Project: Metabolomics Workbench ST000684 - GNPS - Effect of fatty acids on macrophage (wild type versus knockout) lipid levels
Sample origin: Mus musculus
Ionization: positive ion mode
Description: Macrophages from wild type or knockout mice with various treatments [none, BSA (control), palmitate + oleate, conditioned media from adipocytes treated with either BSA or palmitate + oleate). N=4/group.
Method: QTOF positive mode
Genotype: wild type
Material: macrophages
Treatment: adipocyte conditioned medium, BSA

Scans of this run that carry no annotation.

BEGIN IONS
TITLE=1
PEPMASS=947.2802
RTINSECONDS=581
947.2686 100
912.7995 16
59.0637 8
645.4716 6
944.7058 5
887.4210 5
887.4858 5
930.1364 4
929.5166 4
887.6645 4
END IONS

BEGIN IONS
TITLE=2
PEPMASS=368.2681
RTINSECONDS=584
88.1128 100
89.1154 60
368.2632 50
323.3090 8
90.1205 8
333.2739 5
END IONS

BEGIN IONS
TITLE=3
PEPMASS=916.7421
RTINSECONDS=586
916.7451 100
617.5142 13
603.5330 7
571.4725 6
595.4727 6
899.7659 5
899.7187 2
671.5131 2
798.6663 1
285.2383 1
851.5091 1
881.7900 1
771.6565 1
847.7176 1
881.7079 1
385.2819 1
493.3887 1
597.4897 1
END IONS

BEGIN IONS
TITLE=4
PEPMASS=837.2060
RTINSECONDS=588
837.2045 100
532.7413 32
652.5373 21
612.8837 20
533.7513 19
88.1137 8
613.8995 6
521.4518 5
651.5330 3
778.5912 3
613.8711 3
534.7421 2
531.7472 2
771.6477 2
561.4387 2
531.7242 2
819.7359 2
835.1076 2
END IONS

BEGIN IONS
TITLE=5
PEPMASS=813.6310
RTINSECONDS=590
813.6395 100
628.5414 7
184.0734 3
207.9975 1
795.6949 1
711.3966 1
627.5308 1
395.3202 1
264.2689 1
END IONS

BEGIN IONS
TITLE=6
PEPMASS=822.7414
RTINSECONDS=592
822.7374 100
550.4789 23
549.4819 18
551.4796 12
569.4508 6
548.4860 5
547.4692 5
551.5016 3
805.6780 3
805.7509 3
523.4545 2
745.6182 2
787.6432 2
578.5237 2
59.0640 2
787.7831 1
787.6673 1
523.4816 1
END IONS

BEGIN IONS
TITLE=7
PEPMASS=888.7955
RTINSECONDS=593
888.7883 100
88.1119 11
873.6960 1
744.6483 1
853.8613 1
885.8676 1
873.7386 1
88.0762 1
END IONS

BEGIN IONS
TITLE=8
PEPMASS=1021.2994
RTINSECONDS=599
1021.3066 100
676.5325 4
59.0628 3
700.5312 3
1004.7995 3
961.7554 3
675.5355 2
699.5450 2
1003.8364 1
961.4600 1
837.7099 1
986.7759 1
675.5114 1
718.5604 1
390.3171 1
961.4097 1
674.5121 1
672.5059 1
END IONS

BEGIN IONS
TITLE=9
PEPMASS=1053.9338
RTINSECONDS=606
1053.9325 100
184.0726 11
355.0696 9
429.0896 5
503.1068 4
281.0509 4
769.6606 3
221.0827 2
1037.2657 2
577.1255 1
825.7021 1
341.0188 1
295.1072 1
1050.5404 1
826.7091 1
207.0310 1
713.4850 1
1002.8005 1
END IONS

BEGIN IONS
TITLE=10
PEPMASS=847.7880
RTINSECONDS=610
576.5070 100
575.5042 56
548.4759 47
550.4913 39
574.4923 35
547.4731 26
549.4887 22
830.7330 18
573.4897 17
602.5228 6
END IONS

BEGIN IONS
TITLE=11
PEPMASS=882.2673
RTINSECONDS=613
882.2709 100
578.8177 21
579.8190 15
577.8113 14
610.8807 12
609.8653 9
580.8290 8
537.4860 7
534.5009 6
611.8694 6
535.4868 5
865.7535 4
813.6868 4
581.8323 4
610.5278 3
623.5037 3
612.8826 3
609.4807 3
END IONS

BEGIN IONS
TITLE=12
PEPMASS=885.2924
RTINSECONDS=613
564.5075 100
563.5035 76
868.7465 69
612.5063 44
626.5222 43
885.2920 41
538.4904 32
537.4880 26
611.5014 26
625.5165 23
600.5057 15
580.8311 14
287.2364 13
313.2627 11
586.4933 10
599.5007 9
614.5200 8
581.8362 8
END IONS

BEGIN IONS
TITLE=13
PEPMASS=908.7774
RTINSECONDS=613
908.7679 100
563.5010 14
891.7579 3
635.5121 2
839.7210 2
840.7131 1
826.6927 1
311.2365 1
839.6868 1
623.5036 1
609.4927 1
891.8148 1
651.5340 1
649.5208 1
604.8263 1
637.5569 1
564.5057 1
621.4793 1
END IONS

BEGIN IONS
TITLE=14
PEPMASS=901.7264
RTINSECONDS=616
901.7339 100
597.8651 23
613.8937 13
884.7672 4
596.8593 4
628.5299 3
551.4943 3
629.5385 2
627.5250 2
612.8869 2
598.8701 2
645.4853 2
630.5460 2
552.4984 1
550.4907 1
END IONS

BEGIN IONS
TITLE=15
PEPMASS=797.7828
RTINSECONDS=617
524.4753 100
552.5063 73
523.4713 68
551.5037 36
724.6956 9
538.4922 7
END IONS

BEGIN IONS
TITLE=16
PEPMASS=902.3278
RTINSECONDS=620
902.3232 100
597.8602 54
613.8881 25
579.5182 20
580.5269 19
628.5283 16
602.5188 12
627.5205 10
629.5316 9
578.5201 9
603.5273 8
885.7980 8
581.5325 8
885.7568 7
614.8971 5
553.5076 4
598.8671 4
600.4985 4
END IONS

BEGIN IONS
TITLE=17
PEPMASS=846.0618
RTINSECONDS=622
575.5007 100
547.4731 45
573.4852 24
785.6837 12
828.7969 11
828.7363 11
661.6088 10
744.6188 9
829.7136 9
827.8359 9
549.4762 7
809.8126 7
524.5137 7
577.5065 7
337.2734 7
829.8218 7
549.4968 6
843.9722 6
END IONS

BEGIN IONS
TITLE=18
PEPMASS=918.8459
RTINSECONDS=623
613.8906 100
614.8944 73
612.8872 17
615.9032 16
END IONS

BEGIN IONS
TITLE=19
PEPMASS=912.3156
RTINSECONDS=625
912.3159 100
608.8622 39
609.8674 35
607.8552 33
610.8738 27
611.8804 20
612.8860 13
895.7764 11
639.5353 8
565.5194 7
625.5181 7
563.5038 6
591.5360 6
613.8922 5
653.5510 4
627.5313 4
613.5192 3
606.8464 3
END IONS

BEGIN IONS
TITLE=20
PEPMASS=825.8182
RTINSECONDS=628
825.8073 100
552.5068 25
551.5029 13
752.7283 3
538.4891 2
566.5225 1
686.6786 1
END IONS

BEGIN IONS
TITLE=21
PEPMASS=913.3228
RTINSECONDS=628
913.3233 100
609.8680 27
610.8740 25
608.8619 22
592.5386 19
611.8818 16
896.7767 13
591.5360 12
612.8860 9
612.5048 6
626.5243 5
566.5217 4
565.5202 4
640.5421 4
628.5397 4
613.8920 4
654.5570 3
611.5046 3
END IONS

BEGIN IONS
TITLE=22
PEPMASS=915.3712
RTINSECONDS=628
611.8800 100
610.8737 93
612.8860 64
613.8915 24
609.8651 10
END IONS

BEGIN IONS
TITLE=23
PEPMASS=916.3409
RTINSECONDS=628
916.3397 100
611.8790 50
612.8861 50
613.8914 20
610.8732 6
614.8866 3
END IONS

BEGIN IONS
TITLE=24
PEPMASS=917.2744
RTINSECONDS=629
612.8845 100
613.8916 67
611.8792 12
614.8944 7
END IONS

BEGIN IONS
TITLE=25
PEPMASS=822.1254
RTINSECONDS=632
549.4855 100
551.5071 53
562.5257 15
550.5298 15
548.5093 13
523.4760 11
536.4949 9
577.5105 7
563.5295 7
804.8013 7
550.5551 5
537.5052 5
547.5410 5
561.5277 5
547.4815 4
805.7507 4
576.5367 4
564.5351 4
END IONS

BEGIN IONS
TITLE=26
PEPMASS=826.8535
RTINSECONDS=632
553.5095 100
552.5069 92
551.5039 33
753.7305 11
581.5403 5
525.4785 4
524.4756 4
END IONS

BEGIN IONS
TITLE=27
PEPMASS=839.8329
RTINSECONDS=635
566.5232 100
552.5074 55
565.5197 47
551.5035 30
538.4897 9
766.7447 8
580.5355 7
537.4869 4
END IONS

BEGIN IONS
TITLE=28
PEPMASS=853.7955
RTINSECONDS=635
579.5269 100
580.5301 96
553.5097 53
578.5237 51
552.5031 47
554.5129 41
551.4950 27
581.5411 18
582.5412 16
780.7601 11
550.4926 11
577.5216 10
836.7667 4
END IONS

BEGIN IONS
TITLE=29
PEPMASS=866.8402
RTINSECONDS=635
567.5392 100
593.5571 86
577.5184 54
578.5206 52
579.5255 51
566.5226 47
592.5347 43
565.5162 17
591.5344 9
595.5627 6
594.5595 4
END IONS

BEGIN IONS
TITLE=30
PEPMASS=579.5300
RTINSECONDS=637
301.1411 100
579.5319 16
END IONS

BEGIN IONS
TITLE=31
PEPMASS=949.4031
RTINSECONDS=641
949.4024 100
644.9398 32
645.9495 18
612.8853 14
613.8886 11
889.7297 4
643.9288 2
891.7653 1
END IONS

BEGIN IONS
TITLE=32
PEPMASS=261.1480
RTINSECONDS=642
98.9774 100
159.0232 63
99.9772 62
160.0296 60
141.0055 56
201.0732 54
140.0051 25
159.9974 24
141.0443 23
242.9678 22
201.0222 13
142.0367 11
139.9936 11
END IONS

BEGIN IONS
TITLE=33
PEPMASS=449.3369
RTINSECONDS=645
449.3416 100
59.0625 66
366.1978 4
END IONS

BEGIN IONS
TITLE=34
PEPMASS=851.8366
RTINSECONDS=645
579.5343 100
851.8283 99
551.5027 66
578.5217 8
END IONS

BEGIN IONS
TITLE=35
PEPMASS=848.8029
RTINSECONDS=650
848.7963 100
575.5370 64
549.5227 51
563.5359 39
577.5416 29
589.5464 20
831.7834 16
561.5231 4
579.5347 4
551.5364 4
535.5050 3
523.5118 3
537.5244 3
603.5372 3
END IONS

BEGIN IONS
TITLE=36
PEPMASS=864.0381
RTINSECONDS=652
590.5589 100
564.5424 79
589.5551 43
563.5385 41
846.8003 23
578.5240 20
577.5186 10
591.5587 9
565.5455 5
END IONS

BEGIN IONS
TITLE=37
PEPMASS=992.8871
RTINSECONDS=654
992.8996 100
102.0914 19
871.7493 11
932.8124 10
932.7712 8
579.5228 7
975.7095 7
144.1029 7
974.9323 6
941.9066 4
911.8969 4
580.5233 4
872.8188 4
925.8723 4
957.9263 4
975.9552 3
871.7847 3
923.8184 3
END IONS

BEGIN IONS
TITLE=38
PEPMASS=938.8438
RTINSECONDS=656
938.8441 100
591.5704 21
921.8220 20
639.5722 10
563.5383 8
617.5876 7
651.5385 3
681.5850 3
637.5575 2
679.5734 2
665.5872 2
589.5557 2
667.6014 2
653.5540 2
565.5549 2
611.5405 1
655.5660 1
313.2553 1
END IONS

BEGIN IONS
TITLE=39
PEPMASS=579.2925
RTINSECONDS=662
301.1410 100
579.2921 15
END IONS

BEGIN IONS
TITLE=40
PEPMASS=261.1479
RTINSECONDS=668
98.9754 100
160.0353 74
242.9659 72
201.0601 69
99.9762 64
158.9936 62
243.1913 30
142.0351 23
140.9656 23
163.1403 19
139.9977 17
175.0434 13
159.9962 12
160.0087 12
160.0569 12
159.9641 12
202.0372 7
159.0327 6
END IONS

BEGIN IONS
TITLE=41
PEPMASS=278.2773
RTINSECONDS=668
149.0227 100
205.0843 15
158.0111 7
121.0276 4
END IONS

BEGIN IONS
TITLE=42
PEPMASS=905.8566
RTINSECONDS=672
905.8660 100
604.5380 4
888.8570 4
632.5962 4
606.5732 3
605.5515 3
838.8560 3
852.9034 3
888.9426 3
870.9117 3
355.0787 2
606.5389 2
59.0630 2
429.0754 2
619.5605 2
845.5533 2
578.5406 2
618.5780 1
END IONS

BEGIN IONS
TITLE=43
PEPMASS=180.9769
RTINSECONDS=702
98.9754 100
122.9802 80
180.9784 56
121.1211 48
117.0546 31
139.9695 30
61.0674 29
140.0022 29
121.9627 27
139.0883 18
139.9228 18
121.0281 17
103.9551 14
64.9278 12
139.0472 11
54.9881 11
164.1344 10
105.0327 10
END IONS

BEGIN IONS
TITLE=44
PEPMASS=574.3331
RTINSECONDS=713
279.1591 100
149.0228 50
205.0855 38
574.3391 7
END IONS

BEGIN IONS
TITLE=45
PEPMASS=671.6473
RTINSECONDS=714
671.6447 100
573.4839 11
551.5013 7
393.2982 7
635.0985 4
635.6008 3
123.1157 2
670.0037 1
301.1390 1
669.4769 1
670.0257 1
309.2450 1
445.8412 1
END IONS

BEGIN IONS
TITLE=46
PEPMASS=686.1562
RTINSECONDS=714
686.1625 100
391.2843 99
279.1592 33
149.0224 27
205.0852 8
167.0328 6
261.1476 4
END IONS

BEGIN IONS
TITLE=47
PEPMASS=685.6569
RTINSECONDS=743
685.6631 100
391.2841 3
649.1238 1
468.4146 1
123.1154 1
625.8799 1
649.6006 1
683.9890 1
649.6266 1
279.1588 1
625.9999 1
440.3865 1
683.4634 1
587.4940 1
413.2624 1
149.0232 1
END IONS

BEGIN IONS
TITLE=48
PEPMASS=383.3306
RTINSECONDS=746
301.1407 100
383.3303 85
END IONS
